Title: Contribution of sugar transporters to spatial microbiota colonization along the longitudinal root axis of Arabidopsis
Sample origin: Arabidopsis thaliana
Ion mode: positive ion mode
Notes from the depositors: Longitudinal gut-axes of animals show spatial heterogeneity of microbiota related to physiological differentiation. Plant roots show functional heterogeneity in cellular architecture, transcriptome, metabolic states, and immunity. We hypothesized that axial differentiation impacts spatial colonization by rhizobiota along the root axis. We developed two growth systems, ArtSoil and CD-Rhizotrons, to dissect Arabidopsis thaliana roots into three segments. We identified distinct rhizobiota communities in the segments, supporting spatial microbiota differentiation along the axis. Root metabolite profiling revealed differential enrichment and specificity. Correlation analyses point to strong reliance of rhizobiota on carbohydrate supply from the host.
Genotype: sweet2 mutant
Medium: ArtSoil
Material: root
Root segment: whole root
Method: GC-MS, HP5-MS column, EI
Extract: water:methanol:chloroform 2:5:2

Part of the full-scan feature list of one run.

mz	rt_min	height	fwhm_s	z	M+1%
317.1	14.60	4.2e4	2	-	-
174.0	14.60	4.1e4	2	-	-
202.1	14.60	3.6e4	2	-	-
72.1	14.60	3.2e4	2	-	-
116.0	14.60	2.8e4	2	-	-
132.0	14.60	2.6e4	2	-	-
331.2	14.60	9.2e5	1	1	31
431.2	14.60	2.6e5	2	1	40
446.2	14.60	2.5e5	2	1	39
243.1	14.60	1.9e5	2	1	23
316.1	14.60	1.0e5	2	-	-
357.1	14.60	8.6e4	2	1	35
356.2	14.60	6.9e4	2	-	-
330.1	14.60	6.4e4	1	-	-
258.1	14.60	4.6e4	2	-	-
172.1	14.60	4.1e4	2	-	-
307.1	14.61	8.5e4	2	1	29
103.0	14.61	7.0e4	3	1	11
428.2	14.64	3.1e4	2	1	45
518.3	14.64	5.3e4	2	1	46
191.1	14.68	2.3e5	2	1	18
204.1	14.68	5.0e5	2	1	22
217.1	14.68	1.2e5	2	-	-
129.0	14.68	3.4e4	2	-	-
101.0	14.75	4.0e4	2	-	-
269.1	14.75	3.7e4	2	-	-
102.1	14.75	2.9e4	2	-	-
319.2	14.75	4.0e6	2	1	32
205.1	14.75	2.7e6	2	1	20
73.1	14.75	1.7e6	2	1	9
147.1	14.75	1.5e6	2	1	16
160.1	14.75	1.4e6	2	1	17
217.1	14.75	1.1e6	2	1	22
103.1	14.75	4.3e5	2	1	10
157.1	14.75	4.1e5	2	1	18
229.1	14.75	3.6e5	2	1	26
129.0	14.75	3.5e5	2	-	-
117.0	14.75	2.9e5	2	1	11
189.1	14.75	2.6e5	2	-	-
204.1	14.75	2.5e5	2	-	-
133.0	14.75	2.4e5	2	1	14
291.1	14.75	1.6e5	2	1	30
307.2	14.75	1.6e5	2	1	29
231.1	14.75	1.5e5	2	-	-
191.1	14.75	1.4e5	2	1	19
364.2	14.75	1.3e5	2	-	-
277.1	14.75	1.3e5	2	-	-
305.1	14.75	1.3e5	2	-	-
274.1	14.75	9.8e4	2	-	-
262.1	14.75	9.7e4	2	1	25
89.0	14.75	9.6e4	2	1	9
233.1	14.75	8.2e4	2	-	-
131.0	14.75	8.0e4	2	-	-
216.1	14.75	7.8e4	2	-	-
130.1	14.75	7.7e4	2	-	-
190.1	14.75	6.9e4	2	-	-
163.1	14.75	6.3e4	2	1	16
365.2	14.75	6.2e4	2	-	-
221.1	14.75	6.1e4	2	1	26
201.1	14.75	6.1e4	3	-	-
234.1	14.75	5.3e4	2	1	28
306.1	14.75	5.3e4	2	-	-
143.0	14.75	4.9e4	2	-	-
300.1	14.75	4.8e4	2	1	27
232.1	14.75	4.6e4	2	-	-
278.1	14.75	4.3e4	2	-	-
374.2	14.75	4.3e4	2	1	33
244.1	14.75	4.3e4	2	-	-
100.0	14.75	4.2e4	3	-	-
177.1	14.75	4.1e4	2	1	20
246.1	14.75	4.0e4	2	-	-
376.2	14.75	3.8e4	2	1	31
203.1	14.75	3.5e4	2	-	-
173.1	14.75	3.2e4	2	-	-
275.1	14.75	3.2e4	2	-	-
114.0	14.75	3.1e4	2	-	-
210.1	14.75	3.1e4	2	1	20
175.0	14.75	3.0e4	2	1	21
343.1	14.75	3.0e4	2	-	-
186.1	14.75	2.8e4	2	-	-
366.2	14.75	2.7e4	2	1	28
276.1	14.75	2.7e4	2	-	-
174.1	14.80	1.2e5	2	1	19
317.2	14.80	8.1e4	2	1	34
156.1	14.80	6.9e4	2	-	-
230.1	14.80	3.5e4	2	-	-
188.1	14.81	2.8e4	2	-	-
154.1	14.82	8.6e4	2	1	20
254.1	14.82	3.2e4	2	1	25
73.1	14.91	4.9e5	2	1	9
291.1	14.91	3.0e4	2	1	32
319.2	14.91	8.5e5	2	1	31
205.1	14.91	5.8e5	2	1	20
147.1	14.91	3.9e5	2	1	16
160.1	14.91	2.6e5	2	1	19
217.1	14.91	2.3e5	2	-	-
103.1	14.91	1.7e5	2	1	10
157.1	14.91	1.0e5	2	1	15
129.0	14.91	8.9e4	2	-	-
133.0	14.91	8.1e4	2	1	16
229.1	14.91	7.6e4	2	-	-
117.0	14.91	7.5e4	2	1	10
189.1	14.91	6.1e4	2	-	-
204.1	14.91	6.0e4	2	-	-
233.1	14.91	3.9e4	2	-	-
307.1	14.91	3.6e4	2	1	33
89.0	14.91	3.3e4	2	1	10
277.1	14.91	3.2e4	2	-	-
191.1	14.91	2.8e4	2	1	21
218.1	14.95	3.0e5	2	1	19
280.2	14.95	3.8e4	2	1	29
205.1	15.02	4.0e4	2	1	19
319.1	15.02	5.4e4	2	1	30
217.1	15.02	3.1e4	2	-	-
374.1	15.07	3.9e4	2	1	31
332.1	15.10	1.1e5	2	1	34
73.1	15.10	1.0e5	4	1	10
205.1	15.10	3.8e4	2	1	20
117.0	15.10	2.6e4	2	1	11
281.0	15.13	8.3e4	2	1	29
221.1	15.13	4.9e4	2	1	23
355.1	15.13	3.7e4	2	1	36
207.0	15.13	2.6e4	3	1	22
429.1	15.13	3.8e4	2	1	43
503.2	15.13	3.7e4	2	1	49
341.0	15.13	3.1e4	2	1	32
217.1	15.17	3.0e4	2	1	25
204.1	15.34	9.8e5	2	1	21
191.1	15.34	5.0e5	2	1	18
73.1	15.34	3.1e5	2	1	9
217.1	15.34	2.4e5	2	-	-
147.1	15.34	2.1e5	2	1	16
218.1	15.34	6.4e4	2	-	-
189.0	15.34	5.7e4	2	-	-
129.0	15.34	5.1e4	2	-	-
103.1	15.34	3.8e4	2	1	10
133.0	15.34	3.2e4	2	-	-
219.1	15.34	3.0e4	2	1	20
117.0	15.34	2.7e4	2	1	13
305.1	15.34	2.6e4	2	-	-
293.2	15.44	4.6e4	2	1	25
204.1	15.52	3.7e4	2	-	-
361.2	15.53	3.5e4	1	1	33
73.1	15.55	1.3e5	3	1	10
103.0	15.55	2.9e4	2	1	13
292.1	15.55	1.2e5	2	1	31
217.1	15.55	7.9e4	2	1	22
319.1	15.55	7.8e4	2	1	32
205.1	15.55	6.6e4	2	1	20
305.1	15.55	5.1e4	2	1	33
333.1	15.55	4.4e4	2	1	32
313.3	15.63	9.6e5	2	1	25
117.0	15.63	6.9e5	2	1	10
73.1	15.63	3.8e5	2	1	11
132.0	15.63	3.8e5	2	-	-
75.0	15.63	2.9e5	2	1	7
129.0	15.63	2.7e5	2	1	14
145.1	15.63	2.4e5	2	1	15
131.0	15.63	1.1e5	2	-	-
328.3	15.63	9.1e4	2	1	27
201.1	15.63	8.3e4	2	1	18
133.0	15.63	7.8e4	2	-	-
285.2	15.63	5.2e4	2	1	25
69.1	15.63	4.9e4	2	-	-
269.2	15.63	4.7e4	2	1	27
116.0	15.63	4.1e4	2	-	-
187.1	15.63	3.2e4	1	-	-
83.1	15.63	3.2e4	2	-	-
95.1	15.63	3.0e4	2	-	-
97.1	15.63	2.9e4	2	-	-
185.1	15.63	2.8e4	2	1	18
243.2	15.63	2.8e4	2	1	25
159.1	15.63	2.7e4	2	1	18
259.1	15.94	1.2e5	2	1	21
73.1	15.94	6.7e4	3	-	-
189.1	15.94	5.9e4	2	1	20
100.0	15.94	3.0e4	3	-	-
258.1	16.00	8.4e4	2	-	-
159.0	16.00	3.2e4	2	1	15
218.1	16.05	3.5e4	2	1	23
305.1	16.24	2.7e5	2	1	29
217.1	16.24	2.6e5	2	1	20
73.1	16.24	1.7e5	2	1	9
318.1	16.24	1.4e5	2	-	-
191.1	16.24	1.3e5	2	1	19
265.1	16.24	6.3e4	2	1	26
319.2	16.24	6.3e4	2	-	-
204.1	16.24	5.4e4	2	-	-
129.0	16.24	2.9e4	2	-	-
320.1	16.24	2.8e4	2	1	29
432.2	16.24	2.8e4	2	-	-
133.0	16.24	2.7e4	2	-	-
147.1	16.25	1.8e5	3	1	16
355.1	16.26	1.4e5	2	1	37
281.0	16.26	7.3e4	2	1	28
221.1	16.26	7.2e4	2	1	24
207.0	16.26	3.1e4	2	1	20
319.1	16.44	3.7e4	2	1	31
204.1	16.55	2.8e4	2	-	-
73.1	16.86	5.4e4	5	-	-
